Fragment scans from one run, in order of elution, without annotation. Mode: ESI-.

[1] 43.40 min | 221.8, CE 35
**Strong, > 50 %** 203.8
**Weak, ≤ 15 %** 221.8 177.1 177.8 183.4 204.4 149.1

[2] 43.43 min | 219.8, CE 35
**Strong, > 50 %** 201.1 202.0
**Weak, ≤ 15 %** 175.9 175.0 150.8 173.1 83.0

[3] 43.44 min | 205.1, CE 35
**Strong, > 50 %** 187.1
**Weak, ≤ 15 %** 160.8 171.0

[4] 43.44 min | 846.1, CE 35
**Strong, > 50 %** 827.6 816.6 799.9
**Medium, 15–50 %** 782.9 765.7 796.4 810.5
**Weak, ≤ 15 %** 845.7 781.9

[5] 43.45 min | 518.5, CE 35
**Strong, > 50 %** 472.0 499.9 509.3 448.2
**Medium, 15–50 %** 500.8 271.9 482.2 474.7 214.9 467.8 405.3 457.0 479.6
**Weak, ≤ 15 %** 473.3 511.0 445.0 316.5 455.3

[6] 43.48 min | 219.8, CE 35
**Strong, > 50 %** 201.2 202.0
**Weak, ≤ 15 %** 205.1 203.3 175.9 219.9 175.0 174.2

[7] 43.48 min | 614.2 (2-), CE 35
**Strong, > 50 %** 595.8 604.9 568.9
**Medium, 15–50 %** 571.0 598.5 567.8 566.9 504.9 552.9 533.7 461.3 331.3 529.9 868.7 576.1 569.9
**Weak, ≤ 15 %** 423.4 554.1

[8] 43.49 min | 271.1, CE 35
**Strong, > 50 %** 225.2
**Medium, 15–50 %** 253.0
**Weak, ≤ 15 %** 227.1 252.2 256.0 199.2 251.1 255.4 244.0

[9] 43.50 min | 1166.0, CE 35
**Strong, > 50 %** 1005.5 1006.2
**Weak, ≤ 15 %** 1121.7

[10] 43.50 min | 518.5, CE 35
**Strong, > 50 %** 472.0 475.2 440.4
**Medium, 15–50 %** 482.2 497.3 483.1 495.7 443.5 472.8 500.2 372.1 503.0 265.1
**Weak, ≤ 15 %** 450.3 434.8 446.4 405.8 341.5

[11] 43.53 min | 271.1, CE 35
**Strong, > 50 %** 225.0
**Medium, 15–50 %** 252.9
**Weak, ≤ 15 %** 227.1 229.0 255.0

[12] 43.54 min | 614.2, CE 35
**Strong, > 50 %** 581.9 596.5 595.6 605.7 604.8 552.8
**Medium, 15–50 %** 591.0 570.5 425.3 480.8 530.1 557.0 526.6 546.2 542.9

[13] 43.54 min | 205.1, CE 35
**Strong, > 50 %** 187.1
**Weak, ≤ 15 %** 189.2 171.1 161.0

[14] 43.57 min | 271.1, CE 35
**Strong, > 50 %** 225.0
**Weak, ≤ 15 %** 252.8 227.1 244.0 253.5 255.3 233.0 86.9 226.0 209.0 235.0 177.1 202.9

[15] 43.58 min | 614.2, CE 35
**Strong, > 50 %** 596.9
**Medium, 15–50 %** 568.3 550.0 582.1 414.6 342.1 517.9 612.2 567.7
**Weak, ≤ 15 %** 418.4 569.5 468.3 436.4 596.1 388.1 577.8 546.2

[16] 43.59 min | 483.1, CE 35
**Strong, > 50 %** 474.4 436.9 439.7
**Medium, 15–50 %** 437.6 446.6 465.8 465.1 409.0 429.1 410.1
**Weak, ≤ 15 %** 438.3 377.0 408.3 366.6 191.0 337.0 174.8 415.1

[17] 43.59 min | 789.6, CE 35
**Strong, > 50 %** 723.3 772.0
**Medium, 15–50 %** 644.0 789.8 743.6 730.9 754.0
**Weak, ≤ 15 %** 696.8 702.3

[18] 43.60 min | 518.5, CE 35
**Strong, > 50 %** 500.9 472.2 500.2
**Medium, 15–50 %** 480.4 446.3 483.3 449.9 475.6 482.3 474.1
**Weak, ≤ 15 %** 434.9 402.5 454.2 360.2 371.0 450.9

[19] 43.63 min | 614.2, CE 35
**Strong, > 50 %** 609.5 595.9
**Medium, 15–50 %** 596.9 558.7 587.1 510.0 570.9 567.9
**Weak, ≤ 15 %** 576.1 572.3 561.7 499.1 523.8 483.3 522.3 577.5 608.0

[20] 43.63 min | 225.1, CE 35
**Strong, > 50 %** 207.1
**Weak, ≤ 15 %** 209.1 179.0 205.0 196.9

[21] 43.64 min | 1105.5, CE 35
**Strong, > 50 %** 1086.2 1059.7
**Medium, 15–50 %** 1105.1 1012.8

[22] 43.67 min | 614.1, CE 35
**Strong, > 50 %** 587.1 595.8 603.4
**Medium, 15–50 %** 480.4 581.9 546.0 193.1 597.1 522.0 509.0 541.1 569.9
**Weak, ≤ 15 %** 571.5 567.9 495.0 579.9 281.8 279.3

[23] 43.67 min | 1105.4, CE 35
**Strong, > 50 %** 1071.2 1061.1
**Medium, 15–50 %** 1087.5 1086.3 1095.9

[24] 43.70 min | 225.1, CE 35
**Strong, > 50 %** 207.1
**Weak, ≤ 15 %** 209.1 179.0 181.2

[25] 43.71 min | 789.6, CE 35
**Strong, > 50 %** 753.0 772.6
**Medium, 15–50 %** 707.1 766.4 771.9 747.7 743.2 377.5
**Weak, ≤ 15 %** 753.9

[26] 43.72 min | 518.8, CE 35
**Strong, > 50 %** 501.9 501.0 446.2 472.8
**Medium, 15–50 %** 233.0 474.4 476.3 518.9 415.3 454.9 483.1
**Weak, ≤ 15 %** 473.7 263.1 305.2

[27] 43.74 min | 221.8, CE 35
**Strong, > 50 %** 203.8
**Medium, 15–50 %** 203.2
**Weak, ≤ 15 %** 177.0 131.7 82.9 207.1 179.2 163.1 205.0 177.8 175.1

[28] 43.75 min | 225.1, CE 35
**Strong, > 50 %** 207.1
**Weak, ≤ 15 %** 209.0 181.0 179.1

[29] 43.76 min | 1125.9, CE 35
**Strong, > 50 %** 1094.5 1080.0 770.7

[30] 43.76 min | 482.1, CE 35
**Strong, > 50 %** 464.6 445.9 436.3 420.1 473.7 472.5 394.0 481.9
**Medium, 15–50 %** 334.3 390.2 386.4 411.0 385.3 418.0 309.0
**Weak, ≤ 15 %** 321.0 419.1 439.0

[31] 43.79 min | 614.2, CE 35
**Strong, > 50 %** 596.3 585.2 567.8
**Medium, 15–50 %** 582.0 540.8 613.9
**Weak, ≤ 15 %** 589.2 552.9 549.9 556.8 457.5 546.0 597.3 465.3 578.2

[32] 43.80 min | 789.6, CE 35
**Strong, > 50 %** 771.1 789.2 742.7
**Medium, 15–50 %** 783.4 617.2 754.0
**Weak, ≤ 15 %** 672.2 772.0

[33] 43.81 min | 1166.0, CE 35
**Strong, > 50 %** 1006.1
**Medium, 15–50 %** 1148.7
**Weak, ≤ 15 %** 1146.1 905.9

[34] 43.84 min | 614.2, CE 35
**Strong, > 50 %** 591.9 581.9 552.7 510.0 595.9 570.1
**Medium, 15–50 %** 571.2 558.4 555.7 613.8 596.8 546.9
**Weak, ≤ 15 %** 575.8 565.9 540.8 459.9 428.4

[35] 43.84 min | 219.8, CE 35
**Strong, > 50 %** 201.1 201.9
**Weak, ≤ 15 %** 219.9 216.3 203.1 176.1 175.1 204.9 93.0 178.0 191.0

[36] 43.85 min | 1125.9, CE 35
**Strong, > 50 %** 1107.7
**Medium, 15–50 %** 923.7
**Weak, ≤ 15 %** 1057.6

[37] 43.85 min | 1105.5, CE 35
**Strong, > 50 %** 1026.9 1086.1
**Medium, 15–50 %** 616.6 876.2

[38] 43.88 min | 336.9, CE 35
**Strong, > 50 %** 190.9 292.8
**Weak, ≤ 15 %** 291.1 147.0 293.5 321.3 319.0 295.1 202.0 290.5 262.7 283.1 103.0 207.0 101.2 200.0 251.3

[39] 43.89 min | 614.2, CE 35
**Strong, > 50 %** 567.8
**Medium, 15–50 %** 596.2 556.8
**Weak, ≤ 15 %** 599.0 552.3 570.7 569.7 551.1 522.2 614.0 540.7 525.8 569.0

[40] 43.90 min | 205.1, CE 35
**Strong, > 50 %** 187.1
**Weak, ≤ 15 %** 189.1 161.0

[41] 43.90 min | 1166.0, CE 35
**Strong, > 50 %** 1006.0
**Weak, ≤ 15 %** 1111.9 1119.9 1147.5 1148.9 1165.7

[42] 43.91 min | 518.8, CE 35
**Strong, > 50 %** 489.0 472.9 495.9 519.2 482.5
**Medium, 15–50 %** 413.2 497.3 475.3 369.7 473.6 426.4
**Weak, ≤ 15 %** 276.0

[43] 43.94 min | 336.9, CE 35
**Strong, > 50 %** 190.9 292.8
**Weak, ≤ 15 %** 290.9 146.9 290.0 262.9 319.7 318.9 281.0 258.1 103.1 242.9 316.9 300.0 189.0 201.1 275.0

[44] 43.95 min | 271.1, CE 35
**Strong, > 50 %** 225.1
**Weak, ≤ 15 %** 253.1 252.4 226.9 183.0 234.9 85.1

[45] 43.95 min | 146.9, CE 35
**Strong, > 50 %** 102.9

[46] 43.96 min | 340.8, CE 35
**Strong, > 50 %** 296.9 322.9
**Medium, 15–50 %** 294.9
**Weak, ≤ 15 %** 312.7 340.9 251.0 314.5 253.3 315.1 304.3 285.0 267.1 313.6 269.2 305.1 326.2 307.3

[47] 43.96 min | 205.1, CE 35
**Strong, > 50 %** 187.1
**Weak, ≤ 15 %** 161.0

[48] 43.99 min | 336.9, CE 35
**Strong, > 50 %** 190.9 292.8
**Weak, ≤ 15 %** 146.8 262.8 291.1 290.2 102.9 319.0

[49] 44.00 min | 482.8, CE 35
**Strong, > 50 %** 337.0
**Weak, ≤ 15 %** 436.3 437.0 464.3 336.2 465.0 190.9 262.9 292.9 418.1 385.1 392.1 285.9 393.1 173.0 455.0 420.3

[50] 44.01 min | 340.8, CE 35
**Strong, > 50 %** 296.8 322.8 295.0
**Weak, ≤ 15 %** 312.9 206.6 340.7 223.1 250.9 325.4 311.0 246.3 184.9 194.9 285.1 298.6 197.7 279.1

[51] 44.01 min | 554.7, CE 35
**Strong, > 50 %** 480.7
**Medium, 15–50 %** 408.7 508.8 510.6 492.2
**Weak, ≤ 15 %** 517.1 458.0 496.9 464.9 508.1 486.9 498.5 365.0 440.4 554.5 509.4 452.8 496.0

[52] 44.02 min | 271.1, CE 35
**Strong, > 50 %** 225.1
**Medium, 15–50 %** 253.0
**Weak, ≤ 15 %** 227.0 255.3 235.0 191.3 187.1

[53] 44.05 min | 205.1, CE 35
**Strong, > 50 %** 187.0
**Weak, ≤ 15 %** 161.1 189.1

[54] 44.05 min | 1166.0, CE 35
**Strong, > 50 %** 1112.3
**Medium, 15–50 %** 1157.1 906.1 988.0 1148.6

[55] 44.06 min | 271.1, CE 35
**Strong, > 50 %** 225.0
**Medium, 15–50 %** 253.0
**Weak, ≤ 15 %** 227.1 183.2 130.1 243.0

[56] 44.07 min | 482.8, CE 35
**Strong, > 50 %** 436.0 473.7 438.6 436.9 447.6
**Medium, 15–50 %** 411.9 464.3 337.0 391.4 213.2 385.2 414.0 444.2 415.2 459.2 425.2 283.2 446.8

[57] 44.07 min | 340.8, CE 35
**Strong, > 50 %** 297.1 295.3
**Medium, 15–50 %** 318.6 129.9 294.6 323.9 313.2 145.2
**Weak, ≤ 15 %** 322.0 198.2 279.3 259.7 185.2 320.9 272.9 323.0 302.3 267.1

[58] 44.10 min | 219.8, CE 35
**Strong, > 50 %** 201.1
**Medium, 15–50 %** 202.0
**Weak, ≤ 15 %** 174.9 176.0 219.8 204.1 148.9 185.0

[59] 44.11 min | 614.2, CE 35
**Strong, > 50 %** 596.1 600.2 567.9 549.5
**Medium, 15–50 %** 586.9 542.6 596.8 571.0 541.0 550.1
**Weak, ≤ 15 %** 552.7 499.2 548.1

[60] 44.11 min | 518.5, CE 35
**Strong, > 50 %** 500.0 472.1 474.0 508.1
**Medium, 15–50 %** 358.4 500.6 501.3 515.7 454.9 514.6 372.3 455.9 491.0 472.8 463.0
**Weak, ≤ 15 %** 482.1 313.9 446.1

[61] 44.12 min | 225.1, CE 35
**Strong, > 50 %** 207.0
**Weak, ≤ 15 %** 209.0 178.9 181.0

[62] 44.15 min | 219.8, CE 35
**Strong, > 50 %** 201.1
**Medium, 15–50 %** 201.9
**Weak, ≤ 15 %** 203.0 175.3 219.9 205.0 176.1 192.3

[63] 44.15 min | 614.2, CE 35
**Strong, > 50 %** 567.9
**Medium, 15–50 %** 179.1 604.7 428.3 614.5 599.9 570.8 571.7
**Weak, ≤ 15 %** 596.5 595.4 575.4 527.8 610.8 577.8 532.9 540.5 460.2 549.8

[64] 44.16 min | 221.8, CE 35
**Strong, > 50 %** 203.7
**Weak, ≤ 15 %** 178.0 205.0 180.4 176.2 186.1 113.1 201.2 222.0 125.2 184.0

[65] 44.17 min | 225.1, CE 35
**Strong, > 50 %** 207.0
**Weak, ≤ 15 %** 209.0 179.2 181.1

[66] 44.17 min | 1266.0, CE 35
**Strong, > 50 %** 1236.4
**Medium, 15–50 %** 1246.0 1206.5
**Weak, ≤ 15 %** 1106.1

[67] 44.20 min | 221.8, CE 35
**Strong, > 50 %** 203.8
**Medium, 15–50 %** 203.1 221.9
**Weak, ≤ 15 %** 176.9 74.8 184.0 198.8 146.0 201.4 129.1

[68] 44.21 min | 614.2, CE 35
**Strong, > 50 %** 595.9 528.4
**Medium, 15–50 %** 567.9 578.5 530.2 606.2 592.2 550.7 518.3
**Weak, ≤ 15 %** 409.2 455.1 596.6 558.1

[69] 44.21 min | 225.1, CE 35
**Strong, > 50 %** 207.1
**Weak, ≤ 15 %** 179.0 180.9 208.9 218.9

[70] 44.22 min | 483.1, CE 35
**Strong, > 50 %** 436.8
**Medium, 15–50 %** 465.0 460.1 427.6 437.7 307.0 472.7 419.1
**Weak, ≤ 15 %** 346.9 439.0 316.3 388.8 440.1 415.0 376.9 322.2 263.2 343.5

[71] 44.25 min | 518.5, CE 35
**Strong, > 50 %** 471.9 500.5 450.0 501.4 482.1
**Medium, 15–50 %** 473.0 497.5 446.7 391.3 405.3 456.9 334.9 464.9
**Weak, ≤ 15 %** 432.9 473.9 386.1 444.1 483.4

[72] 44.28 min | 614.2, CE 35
**Strong, > 50 %** 604.3 596.9
**Medium, 15–50 %** 571.1 595.7 570.2 448.1 528.1 540.7
**Weak, ≤ 15 %** 579.0 560.0 546.7 599.0

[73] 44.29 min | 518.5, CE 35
**Strong, > 50 %** 500.0 482.5 391.3 472.9 501.2
**Medium, 15–50 %** 483.5 370.1 413.5 503.4 475.7 435.0 377.3 449.7 506.8 497.9

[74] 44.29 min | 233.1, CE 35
**Strong, > 50 %** 215.1
**Weak, ≤ 15 %** 233.2 188.9 217.1 212.9 159.1 216.2 187.0 191.0

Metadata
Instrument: LTQ-FT (Thermo Fisher Scientific)
Run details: a blank or control run
Study: LC-MS analysis of parsley
Accession: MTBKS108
